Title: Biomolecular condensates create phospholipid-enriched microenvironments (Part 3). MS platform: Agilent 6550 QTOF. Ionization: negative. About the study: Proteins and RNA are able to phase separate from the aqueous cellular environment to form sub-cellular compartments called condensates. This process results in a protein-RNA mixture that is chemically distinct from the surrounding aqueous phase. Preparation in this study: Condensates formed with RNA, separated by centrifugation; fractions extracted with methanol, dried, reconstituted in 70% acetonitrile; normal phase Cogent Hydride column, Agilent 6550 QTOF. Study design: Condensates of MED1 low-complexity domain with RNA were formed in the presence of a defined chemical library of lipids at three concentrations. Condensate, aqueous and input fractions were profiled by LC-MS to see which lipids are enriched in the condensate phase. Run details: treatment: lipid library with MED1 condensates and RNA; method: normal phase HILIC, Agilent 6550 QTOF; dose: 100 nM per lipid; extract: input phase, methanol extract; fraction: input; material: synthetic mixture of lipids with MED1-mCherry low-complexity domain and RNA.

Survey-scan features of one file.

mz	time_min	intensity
120.977	17.29	7.3e3
209.934	17.29	7.1e3
234.995	17.29	5.5e3
269.104	17.29	5.0e3
261.011	17.29	4.3e3
374.894	17.29	3.9e3
210.932	17.30	2.3e4
359.045	17.30	2.0e4
75.009	17.30	5.7e3
358.994	17.30	5.4e3
183.004	17.30	5.1e3
199.009	17.30	5.0e3
272.993	17.30	4.4e3
340.926	17.30	4.4e3
467.141	17.32	3.0e4
310.902	17.32	2.8e4
286.912	17.32	2.0e4
234.922	17.32	1.6e4
130.945	17.32	1.4e4
255.162	17.32	1.0e4
256.236	17.32	7.7e3
268.981	17.32	6.3e3
224.948	17.32	5.9e3
360.044	17.32	5.7e3
312.900	17.32	5.7e3
430.835	17.32	5.0e3
414.884	17.32	4.2e3
497.151	17.34	2.8e4
144.993	17.34	1.6e4
561.112	17.34	1.2e4
481.156	17.34	1.1e4
152.007	17.34	9.2e3
197.155	17.34	8.9e3
142.995	17.34	7.8e3
272.884	17.34	4.8e3
575.127	17.34	4.1e3
276.168	17.34	3.9e3
281.174	17.34	3.7e3
103.004	17.35	4.0e4
276.968	17.35	2.9e4
115.921	17.35	1.9e4
292.945	17.35	1.6e4
354.946	17.35	1.1e4
288.910	17.35	9.3e3
293.891	17.35	7.5e3
351.221	17.35	6.7e3
249.973	17.35	6.3e3
233.980	17.35	6.3e3
234.980	17.35	5.5e3
131.071	17.35	4.2e3
543.100	17.35	3.7e3
292.892	17.37	3.5e4
235.953	17.37	2.3e4
157.088	17.37	4.9e3
235.133	17.37	4.4e3
280.958	17.37	4.1e3
371.868	17.37	4.1e3
300.928	17.37	4.0e3
202.988	17.39	9.7e3
368.963	17.39	8.4e3
72.993	17.39	6.9e3
294.890	17.39	6.5e3
545.117	17.39	6.3e3
373.062	17.39	5.4e3
437.024	17.39	5.3e3
154.062	17.39	4.7e3
423.001	17.39	4.5e3
461.964	17.40	2.6e4
313.931	17.40	2.5e4
286.951	17.40	1.1e4
130.994	17.40	8.6e3
415.109	17.40	7.3e3
311.902	17.40	6.3e3
255.962	17.40	3.8e3
370.868	17.42	1.4e4
159.066	17.42	6.7e3
182.965	17.42	6.0e3
297.279	17.42	5.8e3
211.098	17.42	5.2e3
134.992	17.42	4.9e3
352.858	17.42	4.3e3
364.890	17.42	4.3e3
42.001	17.42	4.2e3
331.153	17.42	3.8e3
326.994	17.43	7.2e3
391.908	17.43	6.4e3
315.930	17.43	5.7e3
346.036	17.43	4.9e3
1035.993	17.43	4.8e3
235.098	17.43	4.8e3
267.123	17.43	4.4e3
327.946	17.45	6.5e3
208.143	17.45	5.0e3
194.090	17.45	4.9e3
251.093	17.47	2.6e4
168.989	17.48	1.5e4
250.149	17.48	5.4e3
543.967	17.50	1.4e4
209.005	17.52	4.3e3
110.994	17.53	1.6e4
278.184	17.53	6.0e3
132.924	17.55	7.0e3
129.092	17.55	5.5e3
425.999	17.57	6.2e3
140.203	17.57	4.8e3
96.977	17.58	3.0e4
197.081	17.58	5.7e3
337.235	17.58	5.5e3
120.961	17.60	7.0e3
227.040	17.60	6.7e3
369.191	17.62	5.7e3
252.133	17.65	6.9e3
375.178	17.70	6.2e3
194.090	17.73	6.7e3
168.989	17.75	1.4e4
358.032	17.75	1.1e4
215.005	17.75	6.9e3
170.018	17.78	8.7e3
183.033	17.78	7.2e3
171.072	17.80	7.5e3
195.139	17.83	1.0e4
336.050	17.86	2.1e4
83.011	17.86	1.0e4
328.084	17.86	8.4e3
213.186	17.86	7.2e3
283.154	17.86	6.9e3
305.134	17.90	2.2e4
251.129	17.91	3.6e4
395.243	17.91	9.2e3
240.132	17.93	1.0e4
168.989	17.95	1.2e4
375.178	17.95	7.5e3
253.144	17.96	2.5e4
183.064	17.96	1.1e4
390.036	17.98	1.9e4
440.034	17.98	1.0e4
265.109	18.00	1.4e4
181.009	18.01	2.6e4
263.012	18.01	2.2e4
153.056	18.01	7.3e3
44.997	18.03	1.9e4
236.141	18.03	1.9e4
307.027	18.03	1.1e4
113.993	18.05	1.0e4
418.967	18.05	9.5e3
431.065	18.06	1.5e4
268.978	18.06	1.0e4
685.040	18.06	1.0e4
551.032	18.08	2.8e4
391.173	18.08	1.9e4
633.034	18.08	1.0e4
521.035	18.10	2.9e4
340.991	18.10	2.2e4
440.948	18.10	1.6e4
258.989	18.10	1.1e4
513.068	18.10	8.3e3
504.996	18.11	1.3e4
249.149	18.13	1.3e4
190.999	18.13	1.1e4
522.951	18.13	9.9e3
655.420	18.15	1.4e4
127.001	18.16	3.0e4
427.017	18.16	1.1e4
252.133	18.16	8.0e3
277.028	18.18	1.2e4
61.018	18.20	2.0e4
603.038	18.20	1.4e4
375.178	18.21	7.4e3
359.032	18.23	8.0e3
276.992	18.23	7.0e3
195.025	18.25	1.7e4
168.989	18.25	1.1e4
358.946	18.26	2.1e4
336.964	18.28	1.7e4
422.993	18.28	1.5e4
213.038	18.30	2.0e4
226.988	18.38	7.9e3
194.989	18.43	1.3e4
405.186	18.43	8.2e3
254.961	18.48	4.0e4
1034.991	18.48	3.0e4
168.989	18.48	1.3e4
275.165	18.53	2.0e4
315.066	18.54	8.6e3
167.071	18.54	6.0e3
225.143	18.56	1.3e4
219.103	18.56	8.8e3
418.912	18.63	9.0e3
226.991	18.64	9.6e3
120.961	18.64	8.1e3
326.999	18.66	6.2e3
395.243	18.71	5.8e3
294.981	18.73	6.6e3
326.991	18.74	7.3e3
375.178	18.74	7.0e3
170.018	18.76	9.8e3
246.994	18.77	2.5e4
119.035	18.77	1.7e4
137.027	18.77	7.9e3
183.033	18.77	7.7e3
182.986	18.77	6.5e3
369.192	18.77	6.2e3
211.134	18.79	1.9e4
265.144	18.81	1.4e4
213.186	18.81	8.8e3
1035.993	18.81	6.4e3
250.148	18.81	5.8e3
157.123	18.82	1.1e4
131.072	18.82	5.3e3
325.195	18.82	5.0e3
227.202	18.86	1.5e4
327.946	18.86	6.4e3
157.088	18.87	5.8e3
234.979	18.87	5.5e3
313.931	18.89	2.5e4
249.972	18.89	6.3e3
391.908	18.89	6.0e3
303.018	18.89	5.3e3
230.988	18.89	5.3e3
349.063	18.91	3.1e4
251.093	18.91	2.7e4
267.086	18.91	1.4e4
368.963	18.91	9.3e3
256.236	18.91	7.8e3
284.268	18.91	6.2e3
281.103	18.92	2.0e4
157.001	18.92	2.0e4
143.108	18.92	7.7e3
415.109	18.92	7.6e3
281.138	18.92	5.2e3
337.234	18.92	5.1e3
511.166	18.92	5.0e3
372.867	18.92	4.9e3
73.029	18.94	1.6e4
396.930	18.94	1.3e4
199.134	18.94	9.9e3
100.934	18.94	9.0e3
277.144	18.94	8.7e3
72.993	18.94	6.7e3
277.969	18.94	6.1e3
209.004	18.94	6.0e3
280.964	18.94	5.3e3
105.017	18.94	5.2e3
178.996	18.94	5.0e3
267.123	18.94	5.0e3
314.928	18.96	2.9e4
235.953	18.96	2.5e4
68.996	18.96	2.3e4
234.922	18.96	2.0e4
561.112	18.96	1.5e4
201.990	18.96	1.3e4
545.117	18.96	7.2e3
132.924	18.96	7.0e3
373.062	18.96	6.4e3
142.996	18.96	6.0e3
365.236	18.96	4.6e3
234.158	18.97	3.1e4
288.909	18.97	1.1e4
328.084	18.97	1.0e4
195.066	18.97	1.0e4
352.858	18.97	6.6e3
306.908	18.97	6.4e3
235.005	18.97	6.3e3
278.958	18.97	5.0e3
276.969	18.99	3.6e4
286.912	18.99	2.2e4
370.868	18.99	1.8e4
129.056	18.99	1.6e4
354.945	18.99	1.5e4
162.983	18.99	1.4e4
159.066	18.99	8.6e3
437.023	18.99	7.5e3
208.142	18.99	6.4e3
134.992	18.99	5.9e3
281.173	18.99	4.9e3
359.046	19.01	2.4e4
257.139	19.01	1.1e4
263.165	19.01	6.8e3
364.890	19.01	5.9e3
562.114	19.01	5.2e3
272.884	19.01	5.0e3
300.928	19.01	5.0e3
168.964	19.02	4.0e4
467.140	19.02	3.8e4
497.151	19.02	3.4e4
242.148	19.02	2.4e4
118.993	19.02	9.6e3
129.019	19.02	8.2e3
235.133	19.02	6.3e3
297.279	19.02	5.6e3
253.107	19.02	5.0e3
192.992	19.02	4.7e3
575.128	19.02	4.4e3
210.932	19.04	2.7e4
116.928	19.04	2.5e4
481.155	19.04	1.3e4
109.997	19.04	1.2e4
255.161	19.04	1.1e4
156.946	19.04	8.9e3
209.934	19.04	8.5e3
358.994	19.04	7.0e3
324.920	19.04	6.1e3
255.963	19.04	5.7e3
183.004	19.04	5.1e3
300.967	19.04	4.9e3
131.035	19.06	3.5e4
136.992	19.06	1.9e4
168.989	19.06	1.7e4
95.980	19.06	1.6e4
293.891	19.06	1.2e4
980.016	19.06	1.0e4
75.009	19.06	7.6e3
269.101	19.06	6.5e3
127.076	19.07	3.4e4
260.957	19.07	1.4e4
167.020	19.07	1.3e4
222.956	19.07	1.3e4
277.146	19.07	9.0e3
170.990	19.07	8.4e3
214.968	19.07	6.5e3
249.185	19.07	6.3e3
321.125	19.07	5.7e3
308.998	19.07	5.6e3
269.139	19.09	2.1e4
156.029	19.09	1.4e4
199.170	19.09	1.3e4
199.098	19.09	1.2e4
155.948	19.09	1.2e4
202.988	19.09	1.0e4
197.154	19.09	9.7e3
129.092	19.09	7.3e3
182.965	19.09	7.1e3
315.933	19.09	7.0e3
139.996	19.09	6.8e3
211.097	19.09	6.0e3
185.155	19.09	5.6e3
250.148	19.09	5.5e3
453.998	19.11	2.8e4
121.031	19.11	1.6e4
227.129	19.11	1.1e4
186.085	19.11	1.1e4
281.070	19.11	8.9e3
317.039	19.11	8.1e3
297.170	19.11	8.0e3
325.198	19.11	7.8e3
302.994	19.11	6.1e3
474.848	19.11	5.1e3
294.179	19.12	3.6e4
237.113	19.12	2.4e4
244.984	19.12	1.9e4
325.168	19.12	1.7e4
90.986	19.12	1.6e4
339.182	19.12	9.7e3
161.021	19.12	9.1e3
215.005	19.12	8.0e3
115.077	19.12	6.6e3
209.154	19.12	6.6e3
374.894	19.12	6.3e3
42.002	19.12	5.8e3
137.992	19.14	1.5e4
220.991	19.14	1.4e4
170.082	19.14	1.3e4
152.007	19.14	1.1e4
272.088	19.14	1.1e4
294.890	19.14	1.0e4
174.041	19.14	9.9e3
120.976	19.14	9.6e3
130.994	19.14	9.1e3
414.885	19.14	8.0e3
132.032	19.14	7.9e3
153.056	19.16	2.0e4
468.014	19.16	1.3e4
295.156	19.16	1.2e4
327.181	19.16	9.8e3
340.926	19.16	9.1e3
302.930	19.16	8.5e3
312.900	19.16	8.2e3
367.212	19.17	1.5e4
227.092	19.17	1.4e4
338.899	19.17	9.6e3
306.962	19.17	8.2e3
340.000	19.19	3.2e4
241.217	19.19	1.3e4
279.196	19.19	1.1e4
320.118	19.20	3.0e4
406.161	19.22	1.3e4
247.170	19.22	1.2e4
231.175	19.24	1.4e4
324.190	19.25	1.6e4
307.191	19.27	2.8e4
257.924	19.27	1.4e4
215.067	19.30	2.2e4
311.176	19.32	1.7e4
342.000	19.34	3.5e4
314.068	19.34	3.4e4
42.999	19.40	2.0e4
261.073	19.42	2.2e4
145.540	19.52	3.7e4
234.923	19.60	2.0e4
289.270	19.64	3.0e4
